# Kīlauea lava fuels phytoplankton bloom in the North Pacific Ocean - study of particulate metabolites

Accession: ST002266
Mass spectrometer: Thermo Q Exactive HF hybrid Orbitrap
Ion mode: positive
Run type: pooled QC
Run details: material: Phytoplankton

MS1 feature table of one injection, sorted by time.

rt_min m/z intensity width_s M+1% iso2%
13.33 122.5565 3.7e4 3 - -
13.35 124.0424 5.0e4 2 - -
13.36 111.0205 3.3e5 1 - -
13.36 102.0274 4.3e4 2 - -
13.37 94.5466 1.3e5 20 - -
13.38 222.6115 4.1e4 15 42 -
13.38 131.0350 3.8e4 25 - -
13.41 105.0451 1.2e5 16 - -
13.44 122.5383 3.7e4 5 - -
13.45 144.9703 5.5e4 10 - -
13.46 111.5221 3.9e4 8 - -
13.48 103.9559 2.4e5 29 - -
13.48 95.0496 4.9e4 5 - -
13.49 124.0413 5.5e4 12 - -
13.49 111.0206 3.5e5 8 - -
13.49 94.5465 1.1e5 6 - -
13.50 419.3158 5.1e4 8 - -
13.52 144.9940 5.8e4 6 - -
13.52 102.0412 4.6e4 14 - -
13.52 122.5565 3.7e4 9 - -
13.55 95.0496 5.4e4 3 - -
13.57 216.9397 2.4e5 395 5 -
13.57 144.9709 5.0e4 3 - -
13.57 102.0276 4.4e4 13 - -
13.59 95.0495 5.8e4 1 - -
13.63 95.0496 5.0e4 3 - -
13.65 91.0296 1.4e5 1 - -
13.66 94.5460 1.3e5 25 - -
13.67 111.0206 3.2e5 2 - -
13.67 91.0296 1.5e5 15 - -
13.67 95.0496 5.1e4 5 - -
13.67 144.9937 4.8e4 3 - -
13.67 222.6123 4.1e4 20 37 -
13.67 102.0412 3.8e4 5 - -
13.70 144.9706 4.7e4 5 - -
13.71 111.5221 3.6e4 4 - -
13.74 95.0495 5.2e4 2 - -
13.75 199.0139 1.5e5 432 - -
13.75 197.0201 4.2e4 6 - -
13.76 111.0206 3.7e5 4 - -
13.77 102.0409 4.3e4 3 - -
13.77 122.5563 3.7e4 6 - -
13.78 172.9564 2.7e5 81 - -
13.78 131.0351 3.8e4 10 - -
13.79 111.0206 2.8e5 1 - -
13.79 95.0496 4.8e4 3 - -
13.80 494.3197 8.5e4 3 33 -
13.81 477.2932 1.0e5 3 34 -
13.81 105.0451 1.2e5 26 - -
13.82 111.0206 3.4e5 2 - -
13.82 132.0353 4.0e4 24 - -
13.83 103.9559 2.5e5 5 - -
13.83 95.0496 4.8e4 2 - -
13.86 144.9954 4.1e4 4 - -
13.86 222.6138 4.0e4 6 36 -
13.86 102.0276 3.5e4 4 - -
13.90 103.9559 2.5e5 7 - -
13.90 531.4083 7.7e4 3 38 -
13.91 95.0496 5.3e4 5 - -
13.92 111.5222 3.5e4 22 - -
13.93 111.0206 3.4e5 7 - -
13.97 94.5463 1.2e5 4 - -
13.99 95.0496 4.8e4 3 - -
14.01 222.6143 3.7e4 9 - -
14.01 102.5328 1.5e5 54 - -
14.02 111.0206 3.3e5 6 - -
14.04 156.9907 8.2e4 77 - -
14.05 509.5045 6.7e4 3 44 -
14.05 670.4679 3.5e4 2 45 -
14.06 111.0206 3.1e5 3 - -
14.06 94.5460 1.2e5 10 - -
14.07 131.0350 3.5e4 4 - -
14.08 144.9950 4.7e4 9 - -
14.09 95.0496 4.6e4 4 - -
14.10 111.0206 3.3e5 3 - -
14.12 95.0495 6.5e4 2 - -
14.12 144.9962 3.9e4 6 - -
14.13 208.5751 3.0e5 12 17 -
14.13 216.0943 1.2e5 13 - -
14.13 180.0730 6.7e4 14 - -
14.14 188.0618 6.1e5 9 19 -
14.14 187.1264 1.3e5 6 - -
14.14 279.1592 1.1e5 12 - -
14.14 144.1384 1.1e5 20 - -
14.14 198.1854 9.5e4 8 - -
14.14 319.0538 8.3e4 11 - -
14.14 163.1329 7.8e4 17 - -
14.14 159.0304 6.7e4 22 - -
14.14 182.0271 5.9e4 20 - -
14.14 167.5485 4.0e4 5 - -
14.14 228.1051 4.0e4 15 - -
14.14 219.0475 3.7e4 22 - -
14.14 309.1309 3.6e4 13 - -
14.14 91.0296 1.4e5 6 - -
14.14 228.2323 1.1e5 7 15 -
14.14 95.0496 1.0e5 2 - -
14.14 199.0537 8.0e4 15 - -
14.14 215.0867 7.9e4 22 - -
14.14 128.1072 4.9e4 14 - -
14.14 160.0228 4.8e4 19 - -
14.14 140.1434 4.4e4 16 - -
14.15 111.0206 3.1e5 2 - -
14.15 215.0895 1.8e5 15 - -
14.15 199.1806 1.8e5 11 - -
14.15 217.0888 1.2e5 20 - -
14.15 186.1853 7.4e4 20 - -
14.15 142.0038 4.5e4 15 - -
14.16 233.8718 1.8e5 336 - -
14.16 278.0271 4.9e4 11 - -
14.16 222.6132 4.5e4 8 - -
14.16 213.2833 3.5e4 5 - -
14.17 111.0206 3.4e5 2 - -
14.17 94.5462 1.2e5 7 - -
14.18 91.0296 1.4e5 4 - -
14.18 196.0480 7.8e4 13 - -
14.18 95.0496 8.1e4 3 - -
14.20 104.0373 6.2e4 254 - -
14.20 537.5359 5.5e4 16 - -
14.21 222.6149 3.7e4 2 - -
14.22 144.9705 5.5e4 4 - -
14.23 95.0496 7.6e4 3 - -
14.23 144.9938 5.9e4 2 - -
14.24 231.8748 2.0e5 318 - -
14.24 103.9559 2.4e5 23 - -
14.24 105.0451 1.3e5 30 - -
14.25 291.8304 1.1e5 206 - -
14.26 235.8689 6.9e4 220 - -
14.27 91.0296 1.4e5 3 - -
14.28 222.6141 4.2e4 2 - -
14.28 536.1658 2.3e5 3 38 21
14.31 289.8333 8.9e4 232 - -
14.31 95.0496 6.4e4 3 - -
14.32 111.0206 3.1e5 2 - -
14.32 91.0296 1.3e5 3 - -
14.32 222.6137 3.8e4 4 - -
14.33 144.9708 5.9e4 4 - -
14.35 111.0206 3.3e5 3 - -
14.35 103.9559 2.4e5 6 - -
14.37 94.5460 1.3e5 12 - -
14.37 133.0635 3.6e4 207 - -
14.38 215.9833 7.8e4 274 - -
14.38 144.9940 5.9e4 6 - -
14.39 95.0496 5.9e4 3 - -
14.39 222.6144 3.6e4 5 - -
14.40 698.4994 3.7e4 3 46 -
14.42 95.0496 4.8e4 2 - -
14.42 106.0529 5.6e4 279 - -
14.43 582.5936 8.0e4 4 44 -
14.44 91.0296 1.4e5 11 - -
14.44 559.5178 1.1e5 4 40 -
14.45 547.3999 4.7e4 2 - -
14.47 95.0495 4.6e4 3 - -
14.48 94.5463 1.0e5 6 - -
14.49 111.0206 2.9e5 2 - -
14.49 293.8274 5.7e4 164 - -
14.50 144.9954 4.1e4 5 - -
14.51 95.0493 3.6e4 2 - -
14.51 105.0451 1.2e5 15 - -
14.51 565.5672 5.2e4 18 - -
14.54 94.5461 1.2e5 6 - -
14.55 111.0206 3.1e5 4 - -
14.55 95.0496 4.4e4 3 - -
14.55 91.0296 1.4e5 2 - -
14.57 222.6157 3.7e4 10 - -
14.58 144.9935 5.9e4 3 - -
14.58 95.0496 4.4e4 3 - -
14.59 91.0296 1.5e5 8 - -
14.59 124.0413 4.0e4 6 - -
14.61 111.0206 2.9e5 2 - -
14.63 94.5464 1.1e5 9 - -
14.64 520.4366 6.4e4 3 46 -
14.65 103.9559 2.5e5 141 - -
14.65 114.5587 1.7e5 597 - -
14.66 512.5042 6.8e4 6 40 -
14.68 94.5462 1.1e5 4 - -
14.68 92.0374 4.8e5 436 - -
14.69 144.9937 5.8e4 3 - -
14.69 144.9707 5.6e4 3 - -
14.69 214.0693 3.7e4 3 - -
14.69 111.0206 3.0e5 2 - -
14.71 95.0496 3.9e4 3 - -
14.72 91.0296 1.3e5 2 - -
14.72 124.0413 3.8e4 11 - -
14.76 94.5461 1.1e5 7 - -
14.76 610.1846 6.8e4 3 40 33
14.77 132.0557 3.9e4 178 - -
14.78 91.0296 1.3e5 6 - -
14.78 95.0496 4.1e4 4 - -
14.78 95.0609 7.2e4 364 - -
14.79 610.6250 6.9e4 5 40 -
14.80 587.5490 1.0e5 5 38 -
14.80 111.0206 2.9e5 5 - -
14.81 95.0494 3.6e4 3 - -
14.83 94.5461 1.1e5 11 - -
14.84 105.0451 1.2e5 14 - -
14.85 144.9708 6.0e4 7 - -
14.86 144.9935 5.8e4 16 - -
14.88 91.0296 1.4e5 6 - -
14.89 107.0608 3.6e4 199 - -
14.90 708.5120 2.3e5 3 50 12
14.91 680.4807 2.8e5 2 42 11
14.91 685.4360 4.0e4 3 58 -
14.92 308.7625 4.8e4 136 - -
14.92 105.0451 1.2e5 15 - -
14.97 349.7891 4.6e4 120 - -
15.01 111.0206 2.6e5 4 - -
15.01 91.0296 1.4e5 9 - -
15.03 94.5461 1.0e5 10 - -
15.05 111.0206 2.4e5 11 - -
15.13 593.5984 2.2e5 6 44 10
15.15 144.9705 5.4e4 5 - -
15.16 144.9939 5.4e4 5 - -
15.17 105.0451 1.1e5 6 - -
15.19 94.5466 1.0e5 12 - -
15.22 94.5465 1.0e5 9 - -
15.24 144.9939 4.4e4 3 - -
15.24 91.0296 1.4e5 19 - -
15.27 540.5356 6.5e4 8 44 -
15.27 95.0496 4.4e4 8 - -
15.27 105.0451 1.1e5 3 - -
15.28 94.5460 9.1e4 5 - -
15.29 105.0451 1.1e5 1 - -
15.31 95.0496 3.6e4 6 - -
15.33 750.4073 5.1e4 4 51 50
15.34 111.0206 2.4e5 5 - -
15.38 105.0451 1.1e5 3 - -
15.38 94.5463 8.6e4 8 - -
15.38 720.9812 3.6e4 150 - -
15.39 144.9679 3.6e4 24 - -
15.40 111.0206 2.6e5 51 - -
15.40 722.9783 4.4e4 157 - -
15.40 95.0495 3.5e4 1 - -
15.41 216.0964 6.4e4 40 - -
15.42 116.1437 5.0e4 539 - -
15.45 105.0451 1.1e5 2 - -
15.46 196.8652 4.0e4 123 - -
15.47 94.5460 1.1e5 6 - -
15.47 194.0098 4.9e4 224 - -
15.49 198.9652 4.3e4 144 - -
15.54 144.9950 4.6e4 4 - -
15.54 94.5463 8.5e4 4 - -
15.55 105.0451 1.0e5 3 - -
15.55 196.0069 3.8e4 206 - -
15.58 91.0296 1.3e5 17 - -
15.59 718.0227 8.5e4 204 - -
15.61 94.5462 1.0e5 9 - -
15.63 144.9933 5.1e4 3 - -
15.67 142.9386 3.8e4 155 - -
15.68 105.0451 1.1e5 9 - -
15.72 94.5459 8.7e4 2 - -
15.76 164.9206 8.9e4 139 - -
15.76 94.5462 8.4e4 4 - -
15.76 568.5668 5.0e4 6 30 -
15.76 345.0028 4.5e4 182 - -
15.76 105.0451 1.1e5 4 - -
15.79 716.0257 7.8e4 207 - -
15.79 152.0567 5.3e4 197 - -
15.80 94.5462 7.1e4 9 - -
15.80 105.0451 1.1e5 1 - -
15.80 198.8622 4.2e4 123 - -
15.82 144.9941 4.3e4 2 - -
15.84 105.0451 1.1e5 4 - -
15.86 338.0503 5.1e4 186 - -
15.88 105.0451 1.0e5 2 - -
15.88 343.0058 5.0e4 198 - -
15.89 722.0168 4.4e4 188 - -
15.91 94.5460 6.5e4 4 - -
15.91 144.9709 5.2e4 3 - -
15.92 105.0451 1.0e5 2 - -
15.96 91.0296 1.3e5 96 - -
15.96 94.5464 7.2e4 5 - -
15.98 94.5464 6.8e4 5 - -
16.00 105.0451 1.0e5 3 - -
16.05 216.0957 4.7e4 17 - -
16.06 105.0451 1.0e5 7 - -
16.07 94.5462 6.9e4 8 - -
16.07 713.0673 1.6e5 202 - -
16.13 94.5462 6.7e4 8 - -
16.15 709.0733 6.8e4 189 - -
16.16 144.9945 5.0e4 1 - -
16.20 717.0614 6.9e4 188 - -
16.21 105.0451 1.0e5 6 - -
16.25 711.0703 1.3e5 194 - -
16.25 715.0644 1.2e5 182 - -
16.25 720.0198 7.0e4 197 - -
16.25 297.9359 6.7e4 73 - -
16.25 94.5464 5.8e4 6 - -
16.25 144.9938 5.0e4 3 - -
16.25 714.0286 4.1e4 190 - -
16.25 248.1699 3.8e4 217 - -
16.26 216.0955 4.4e4 14 - -
16.28 94.5463 6.6e4 4 - -
16.29 105.0451 1.0e5 77 - -
16.31 144.9956 4.1e4 5 - -
16.36 216.0963 4.7e4 8 - -
16.39 340.0474 4.2e4 177 - -
16.39 314.8679 3.5e4 73 - -
16.47 94.5463 6.2e4 11 - -
16.53 94.5464 5.6e4 4 - -
16.56 94.5461 5.7e4 13 - -
16.56 216.0951 3.9e4 37 - -
16.56 144.9709 4.7e4 5 - -
16.68 144.9943 3.8e4 8 - -
16.69 144.9692 4.1e4 6 - -
16.79 94.5461 5.3e4 10 - -
16.82 110.5221 7.5e4 18 - -
16.85 354.9321 5.4e4 174 - -
16.86 216.0964 4.5e4 38 - -
16.94 298.7874 3.8e4 110 - -
16.98 144.9707 4.6e4 5 - -
17.00 94.5465 5.2e4 15 - -
17.08 94.5464 4.9e4 12 - -
17.11 110.5220 4.9e4 2 - -
17.19 110.5220 5.0e4 5 - -
17.19 144.9706 4.3e4 3 - -
17.20 104.1074 1.3e5 126 - -
17.24 144.9954 4.4e4 15 - -
17.26 144.9699 5.5e4 3 - -
17.26 110.5220 4.2e4 3 - -
17.30 144.9705 4.4e4 8 - -
17.32 110.5220 3.9e4 5 - -
17.36 144.9933 4.8e4 4 - -
17.46 101.0795 5.4e4 165 - -
17.46 172.1525 6.9e4 29 - -
17.47 187.1264 8.9e4 78 - -
17.48 158.1540 8.9e4 200 - -
17.48 140.1434 5.5e4 53 - -
17.49 144.9951 5.2e4 4 - -
17.52 110.5220 4.2e4 11 - -
17.53 225.1961 6.6e4 119 - -
17.59 398.7128 3.7e4 62 - -
17.61 144.9932 5.9e4 2 - -
17.62 169.0886 3.8e4 61 - -
17.63 309.1309 5.0e4 79 - -
17.66 96.9223 4.5e4 178 - -
17.66 250.9879 6.4e4 150 - -
17.68 144.9935 6.1e4 3 - -
17.71 203.9336 4.0e4 59 - -
17.73 144.9951 4.5e4 8 - -
17.75 223.8967 6.7e4 58 - -
17.76 296.7903 3.9e4 112 - -
17.82 144.9709 7.0e4 3 - -
17.83 110.5220 3.9e4 7 - -
17.84 144.9936 6.8e4 4 - -
17.86 126.1027 3.8e4 2 - -
17.86 140.0819 3.6e4 3 - -
17.88 190.9019 5.8e4 28 - -
17.88 162.9070 5.1e4 63 - -
17.89 107.9672 4.1e4 34 - -
17.91 221.8997 2.1e5 64 - -
17.91 170.0964 2.1e5 143 - -
17.91 180.8731 1.0e5 67 - -
17.91 231.9285 7.1e4 28 - -
17.91 365.1361 6.1e4 31 23 -
17.91 174.1278 4.9e4 237 - -
17.92 200.1466 5.6e5 83 - -
17.92 105.9541 1.8e5 58 - -
17.92 425.2875 1.4e5 79 - -
17.92 217.1046 7.4e4 57 - -
17.92 262.9262 6.0e4 36 - -
17.92 218.1571 5.3e4 76 - -
17.92 179.0638 5.3e4 91 - -
17.92 460.2696 3.5e4 44 - -
17.93 136.0216 1.4e5 35 - -
17.93 147.9773 8.0e4 60 - -
17.93 420.3321 3.5e4 71 - -
17.94 144.9679 4.0e4 11 - -
17.94 116.1073 4.5e4 90 - -
17.94 144.5326 3.7e4 3 - -
17.94 145.4337 3.5e4 3 - -
17.95 144.9933 7.5e4 5 - -
17.96 144.9962 4.4e4 5 - -
17.98 96.0449 1.1e5 2 - -
